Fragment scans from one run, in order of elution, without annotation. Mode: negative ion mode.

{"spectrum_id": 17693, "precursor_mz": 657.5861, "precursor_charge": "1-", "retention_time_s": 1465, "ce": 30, "mz_array": [112.985, 436.096, 624.366, 558.090, 180.850, 155.023, 128.950, 444.467, 394.324, 381.190], "intensity_array": [100, 70, 67, 64, 60, 60, 60, 57, 55, 55]}

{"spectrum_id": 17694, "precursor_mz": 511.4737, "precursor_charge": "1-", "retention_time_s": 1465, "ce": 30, "mz_array": [511.475, 495.424, 91.021, 59.013, 109.078, 75.008, 275.875, 170.998, 116.086, 110.137, 51.996, 159.027], "intensity_array": [100, 54, 35, 24, 14, 14, 13, 13, 13, 12, 12, 11]}

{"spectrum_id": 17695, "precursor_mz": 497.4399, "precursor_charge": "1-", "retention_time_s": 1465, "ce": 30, "mz_array": [481.409, 210.248, 91.021, 210.235, 210.227, 59.013, 405.410, 210.260, 229.177, 163.985, 195.777, 489.864, 105.037, 162.135], "intensity_array": [100, 87, 86, 79, 35, 18, 15, 13, 12, 12, 11, 10, 10, 9]}

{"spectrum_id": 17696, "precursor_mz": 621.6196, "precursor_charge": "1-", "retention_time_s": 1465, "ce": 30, "mz_array": [59.013, 210.220, 210.239, 621.619, 91.021, 210.254, 591.608, 378.652, 185.012, 216.133, 299.802, 210.203], "intensity_array": [100, 87, 68, 44, 36, 23, 18, 16, 15, 15, 14, 12]}

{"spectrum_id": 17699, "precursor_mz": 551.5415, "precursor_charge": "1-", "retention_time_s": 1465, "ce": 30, "mz_array": [551.541, 59.013, 521.530, 483.440, 507.515, 91.021, 364.802, 178.956, 123.964, 302.669, 149.907, 105.042, 367.051, 196.932, 71.095, 73.106, 142.090, 167.171], "intensity_array": [100, 75, 24, 14, 13, 12, 10, 8, 8, 8, 8, 7, 7, 7, 7, 7, 7, 7]}

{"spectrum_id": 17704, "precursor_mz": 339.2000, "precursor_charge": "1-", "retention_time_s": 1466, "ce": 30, "mz_array": [339.200, 211.952, 128.009, 211.942, 162.166, 181.175, 336.752, 195.027, 141.872, 236.098, 169.974], "intensity_array": [100, 15, 4, 2, 2, 2, 2, 2, 2, 2, 2]}

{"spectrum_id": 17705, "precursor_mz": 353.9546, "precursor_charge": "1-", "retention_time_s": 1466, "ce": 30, "mz_array": [217.979, 106.985, 285.967], "intensity_array": [100, 18, 7]}

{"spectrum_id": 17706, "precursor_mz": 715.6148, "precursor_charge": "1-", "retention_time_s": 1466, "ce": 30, "mz_array": [210.797, 210.810, 557.634, 483.004, 381.256, 115.920, 247.083, 459.948, 423.133, 584.854, 523.862, 489.114, 106.134], "intensity_array": [100, 73, 19, 16, 16, 15, 14, 14, 14, 14, 14, 13, 13]}

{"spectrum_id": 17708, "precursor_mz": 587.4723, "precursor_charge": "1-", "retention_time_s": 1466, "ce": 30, "mz_array": [256.294, 168.999, 294.228, 217.186, 387.030, 335.323, 332.099], "intensity_array": [100, 95, 95, 94, 93, 92, 91]}

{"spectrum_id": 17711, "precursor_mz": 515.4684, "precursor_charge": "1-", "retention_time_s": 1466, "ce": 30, "mz_array": [311.169, 368.249, 158.012, 185.930], "intensity_array": [100, 38, 35, 33]}

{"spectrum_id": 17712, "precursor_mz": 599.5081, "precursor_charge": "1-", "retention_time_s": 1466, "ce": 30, "mz_array": [210.788, 210.776, 91.021, 281.004, 72.993], "intensity_array": [100, 51, 23, 11, 11]}

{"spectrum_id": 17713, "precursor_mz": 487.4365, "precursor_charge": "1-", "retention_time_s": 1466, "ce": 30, "mz_array": [210.362, 210.349, 302.595, 60.795, 336.775, 66.132, 77.444, 283.625, 71.521, 300.768, 106.788, 119.365, 70.342, 56.287, 62.519, 66.873, 100.696, 118.582, 88.093], "intensity_array": [100, 36, 33, 11, 10, 10, 9, 9, 8, 8, 8, 8, 8, 8, 8, 8, 8, 8, 7]}

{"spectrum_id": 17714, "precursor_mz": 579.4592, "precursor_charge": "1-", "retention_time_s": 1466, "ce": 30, "mz_array": [59.013, 549.560, 91.021, 162.149, 319.753, 318.946, 59.969], "intensity_array": [100, 35, 31, 24, 23, 20, 19]}

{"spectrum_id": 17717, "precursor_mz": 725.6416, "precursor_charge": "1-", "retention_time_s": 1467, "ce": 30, "mz_array": [479.527, 162.164, 511.139, 91.021, 277.062, 374.089, 336.060, 106.081, 512.897, 530.937, 250.269, 75.014], "intensity_array": [100, 96, 94, 87, 82, 80, 79, 79, 77, 74, 72, 70]}

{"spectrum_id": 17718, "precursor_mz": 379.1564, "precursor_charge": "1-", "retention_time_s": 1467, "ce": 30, "mz_array": [311.169, 174.955, 311.913], "intensity_array": [100, 23, 4]}

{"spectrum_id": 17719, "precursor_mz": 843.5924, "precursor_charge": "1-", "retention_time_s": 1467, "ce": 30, "mz_array": [115.920, 158.975, 100.933, 237.061, 461.108, 832.156, 306.936, 790.393, 708.057, 116.075, 75.998, 136.892, 76.051], "intensity_array": [100, 89, 82, 17, 16, 16, 15, 15, 14, 14, 13, 13, 13]}

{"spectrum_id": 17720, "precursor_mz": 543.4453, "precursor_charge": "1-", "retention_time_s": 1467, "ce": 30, "mz_array": [91.021, 85.018, 230.798, 360.883, 323.696, 103.034, 129.920, 277.907], "intensity_array": [100, 89, 84, 83, 82, 79, 78, 77]}

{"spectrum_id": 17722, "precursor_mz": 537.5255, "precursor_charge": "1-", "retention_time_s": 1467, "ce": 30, "mz_array": [59.013, 537.525, 507.515, 91.021, 337.003, 382.202, 381.234, 413.069, 146.126, 350.932, 303.193, 278.857, 126.001, 56.020, 72.984, 97.061], "intensity_array": [100, 69, 32, 15, 7, 6, 6, 6, 6, 6, 6, 5, 5, 5, 5, 5]}

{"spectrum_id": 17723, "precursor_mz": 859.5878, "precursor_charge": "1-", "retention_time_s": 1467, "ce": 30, "mz_array": [115.920, 100.933, 158.975, 699.991, 375.060, 668.227, 400.727, 424.956, 188.959], "intensity_array": [100, 80, 64, 9, 5, 5, 4, 4, 4]}

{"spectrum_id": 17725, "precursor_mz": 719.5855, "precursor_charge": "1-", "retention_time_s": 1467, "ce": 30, "mz_array": [61.987, 616.302, 162.169, 586.386, 173.126, 375.994], "intensity_array": [100, 30, 30, 29, 27, 26]}

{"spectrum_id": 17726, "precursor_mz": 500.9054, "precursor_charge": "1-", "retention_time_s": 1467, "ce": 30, "mz_array": [93.017, 483.388, 214.874, 112.077, 444.435, 59.921, 91.115, 239.007], "intensity_array": [100, 35, 30, 29, 28, 27, 26, 25]}

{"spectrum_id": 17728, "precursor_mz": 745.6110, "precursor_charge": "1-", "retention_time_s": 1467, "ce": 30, "mz_array": [699.603, 61.987, 78.059, 553.148, 163.093, 596.967, 121.978, 227.035, 428.243, 96.861, 250.019, 207.047, 323.796], "intensity_array": [100, 32, 21, 19, 18, 17, 17, 17, 17, 16, 16, 15, 15]}

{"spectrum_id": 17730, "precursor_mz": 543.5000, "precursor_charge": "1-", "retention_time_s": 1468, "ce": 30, "mz_array": [91.021, 467.907, 263.785, 410.964, 61.960, 502.037, 156.813, 51.969, 264.739, 98.055, 311.803], "intensity_array": [100, 52, 50, 44, 44, 43, 43, 43, 42, 40, 40]}

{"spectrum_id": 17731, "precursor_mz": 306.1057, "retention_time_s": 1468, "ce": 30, "mz_array": [61.987, 210.987, 102.956, 211.000, 121.020, 172.952], "intensity_array": [100, 62, 27, 17, 7, 7]}

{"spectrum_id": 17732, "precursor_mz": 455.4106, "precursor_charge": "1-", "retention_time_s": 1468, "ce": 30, "mz_array": [455.410, 210.983, 210.965, 91.021, 59.013, 439.362, 85.028, 211.002, 340.367, 68.074, 210.944, 107.004, 64.934, 174.997, 55.893], "intensity_array": [100, 31, 15, 14, 12, 11, 10, 8, 7, 7, 6, 6, 6, 6, 6]}

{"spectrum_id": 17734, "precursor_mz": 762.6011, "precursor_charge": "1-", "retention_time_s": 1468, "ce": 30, "mz_array": [61.987], "intensity_array": [100]}

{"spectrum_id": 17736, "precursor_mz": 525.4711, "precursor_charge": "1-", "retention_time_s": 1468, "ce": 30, "mz_array": [210.240, 91.021, 509.440, 210.253, 74.990, 433.441, 97.931, 320.230, 285.942, 433.407, 109.898, 93.000, 57.961, 287.846, 133.853, 105.909, 492.072], "intensity_array": [100, 97, 91, 32, 11, 10, 10, 10, 9, 9, 9, 8, 8, 7, 7, 7, 7]}

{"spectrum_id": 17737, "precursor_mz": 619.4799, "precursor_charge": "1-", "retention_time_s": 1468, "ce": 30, "mz_array": [210.800, 210.787, 551.541, 495.034, 605.859, 62.086, 601.573, 57.995], "intensity_array": [100, 57, 15, 14, 13, 12, 12, 12]}

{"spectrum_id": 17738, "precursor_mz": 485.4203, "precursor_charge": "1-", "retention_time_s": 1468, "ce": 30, "mz_array": [485.421, 91.021, 210.776, 93.017, 393.374, 210.796, 278.052, 465.414, 452.682, 210.757, 169.867, 260.953, 297.923, 291.333, 57.922, 149.033, 107.966, 265.025, 153.883], "intensity_array": [100, 39, 39, 37, 35, 29, 10, 9, 9, 9, 9, 8, 8, 8, 8, 7, 7, 7, 7]}

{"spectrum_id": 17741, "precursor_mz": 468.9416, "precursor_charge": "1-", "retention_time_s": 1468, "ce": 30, "mz_array": [59.013, 112.984, 453.375, 424.424, 381.345, 438.444, 113.859, 131.002, 91.036, 90.956, 129.079, 222.256, 246.995, 174.921, 69.984, 101.071], "intensity_array": [100, 49, 39, 35, 33, 31, 29, 28, 28, 28, 26, 26, 26, 26, 25, 25]}

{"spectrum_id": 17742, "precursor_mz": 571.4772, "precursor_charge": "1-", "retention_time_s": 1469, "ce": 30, "mz_array": [91.021, 58.021, 94.951, 75.063, 95.123, 323.401, 131.039], "intensity_array": [100, 44, 44, 40, 38, 38, 38]}

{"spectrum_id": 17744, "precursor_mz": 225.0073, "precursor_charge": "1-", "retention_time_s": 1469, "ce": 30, "mz_array": [225.007, 208.976, 124.014, 138.003, 58.053], "intensity_array": [100, 18, 3, 3, 2]}

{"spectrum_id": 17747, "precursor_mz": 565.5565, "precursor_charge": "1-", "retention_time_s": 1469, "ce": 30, "mz_array": [59.013, 565.557, 535.545, 91.021, 519.962, 519.553, 394.221, 61.979, 481.413, 65.048, 176.181, 248.133, 444.419, 548.785, 70.947, 147.085, 167.025, 54.027], "intensity_array": [100, 51, 26, 16, 9, 8, 8, 8, 8, 7, 7, 7, 7, 7, 7, 6, 6, 6]}

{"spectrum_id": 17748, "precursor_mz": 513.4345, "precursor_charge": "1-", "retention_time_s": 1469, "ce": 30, "mz_array": [91.021, 421.405, 93.017, 493.445, 74.990, 300.114, 238.926, 81.868, 75.901, 69.987, 172.876, 51.035, 60.035], "intensity_array": [100, 72, 36, 16, 10, 10, 10, 8, 8, 8, 8, 8, 7]}

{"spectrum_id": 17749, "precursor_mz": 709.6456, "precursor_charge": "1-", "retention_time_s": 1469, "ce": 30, "mz_array": [210.250, 302.592, 91.021, 59.324, 289.510, 63.521, 242.859, 177.365, 290.635, 61.312, 204.669, 50.655, 50.631, 67.421], "intensity_array": [100, 26, 19, 7, 7, 7, 7, 7, 6, 6, 6, 6, 6, 6]}

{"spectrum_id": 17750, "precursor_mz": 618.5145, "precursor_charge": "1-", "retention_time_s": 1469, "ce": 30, "mz_array": [210.235, 210.252, 128.009, 210.214, 61.987, 599.293, 264.305, 129.917, 381.227, 183.848, 309.759, 242.792, 234.796, 78.083, 200.919], "intensity_array": [100, 34, 31, 22, 18, 17, 17, 16, 16, 16, 16, 15, 15, 14, 14]}

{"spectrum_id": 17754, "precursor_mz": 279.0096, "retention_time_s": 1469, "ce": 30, "mz_array": [128.009, 215.115, 243.110, 236.917], "intensity_array": [100, 15, 11, 5]}

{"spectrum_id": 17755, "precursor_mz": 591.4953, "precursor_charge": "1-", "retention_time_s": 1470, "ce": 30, "mz_array": [523.509, 59.013, 61.987, 107.844, 119.923, 73.911, 118.065, 102.059, 116.113], "intensity_array": [100, 98, 93, 69, 59, 58, 57, 57, 55]}

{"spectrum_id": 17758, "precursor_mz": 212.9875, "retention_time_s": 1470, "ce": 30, "mz_array": [128.009, 168.989], "intensity_array": [100, 8]}

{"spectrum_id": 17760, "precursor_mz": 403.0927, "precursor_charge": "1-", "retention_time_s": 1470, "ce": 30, "mz_array": [115.920, 158.974, 100.932, 383.106, 145.104, 345.228, 240.173], "intensity_array": [100, 85, 80, 20, 18, 17, 16]}

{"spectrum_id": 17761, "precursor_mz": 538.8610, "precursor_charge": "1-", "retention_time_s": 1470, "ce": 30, "mz_array": [59.013, 91.021, 508.519, 492.525, 112.984, 312.008, 155.070, 52.075, 117.007, 231.260], "intensity_array": [100, 58, 28, 17, 16, 15, 15, 15, 14, 14]}

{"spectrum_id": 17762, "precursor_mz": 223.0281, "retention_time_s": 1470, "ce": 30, "mz_array": [223.028, 155.001, 162.893, 93.929, 151.110, 127.994], "intensity_array": [100, 5, 2, 2, 2, 2]}

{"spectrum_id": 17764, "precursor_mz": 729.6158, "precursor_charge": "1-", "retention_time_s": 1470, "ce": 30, "mz_array": [683.613, 399.710, 416.430, 258.857, 320.195, 494.513, 63.081, 265.058], "intensity_array": [100, 91, 82, 82, 76, 76, 66, 65]}

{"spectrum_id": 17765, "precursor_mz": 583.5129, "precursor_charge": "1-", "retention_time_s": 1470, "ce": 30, "mz_array": [93.017, 91.021, 491.484, 133.068, 563.524, 311.169, 93.000, 551.770, 410.147, 320.822, 218.825, 286.201, 106.939, 286.917, 64.084, 119.095, 79.105, 83.904], "intensity_array": [100, 88, 70, 22, 18, 18, 16, 11, 10, 10, 9, 9, 9, 8, 8, 8, 8, 8]}

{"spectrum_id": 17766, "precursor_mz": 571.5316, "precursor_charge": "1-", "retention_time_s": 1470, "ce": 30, "mz_array": [91.021, 521.375, 466.845, 70.020], "intensity_array": [100, 51, 45, 42]}

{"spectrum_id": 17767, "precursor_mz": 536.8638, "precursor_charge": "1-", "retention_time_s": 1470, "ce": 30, "mz_array": [59.013, 507.515, 112.985, 91.021, 64.979, 79.879, 122.163, 308.336, 413.783, 182.158, 119.959, 150.107], "intensity_array": [100, 28, 24, 22, 19, 18, 17, 17, 16, 15, 15, 14]}

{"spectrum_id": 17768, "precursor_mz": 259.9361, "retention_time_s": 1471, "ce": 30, "mz_array": [259.936, 191.946, 71.885], "intensity_array": [100, 4, 3]}

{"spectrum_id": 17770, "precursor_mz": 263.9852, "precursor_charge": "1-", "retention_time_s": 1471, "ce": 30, "mz_array": [128.009, 61.987], "intensity_array": [100, 6]}

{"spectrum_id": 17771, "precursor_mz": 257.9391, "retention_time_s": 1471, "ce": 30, "mz_array": [257.939, 211.777, 128.009, 211.764, 55.081], "intensity_array": [100, 9, 5, 3, 1]}

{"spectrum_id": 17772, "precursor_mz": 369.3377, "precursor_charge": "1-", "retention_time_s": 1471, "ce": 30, "mz_array": [369.338, 311.169, 59.013, 128.009, 180.778, 214.978, 163.984, 87.967], "intensity_array": [100, 86, 75, 48, 19, 18, 17, 15]}

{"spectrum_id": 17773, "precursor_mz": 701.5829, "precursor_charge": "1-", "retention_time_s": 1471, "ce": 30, "mz_array": [220.947, 258.180, 539.820, 102.912, 288.953, 58.952, 630.118, 646.624, 59.954, 140.924], "intensity_array": [100, 84, 82, 79, 77, 74, 74, 73, 73, 65]}

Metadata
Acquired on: Thermo Q Exactive HF-X Orbitrap
Sample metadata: method: reversed phase C30, polarity switching; run type: pooled QC; sample source: Plasma VLDL Fraction; sec fraction: QC Pool; chromatography: Reversed phase; Thermo Accucore C30 (150 x 2.1 mm, 2.6 µm)
Study: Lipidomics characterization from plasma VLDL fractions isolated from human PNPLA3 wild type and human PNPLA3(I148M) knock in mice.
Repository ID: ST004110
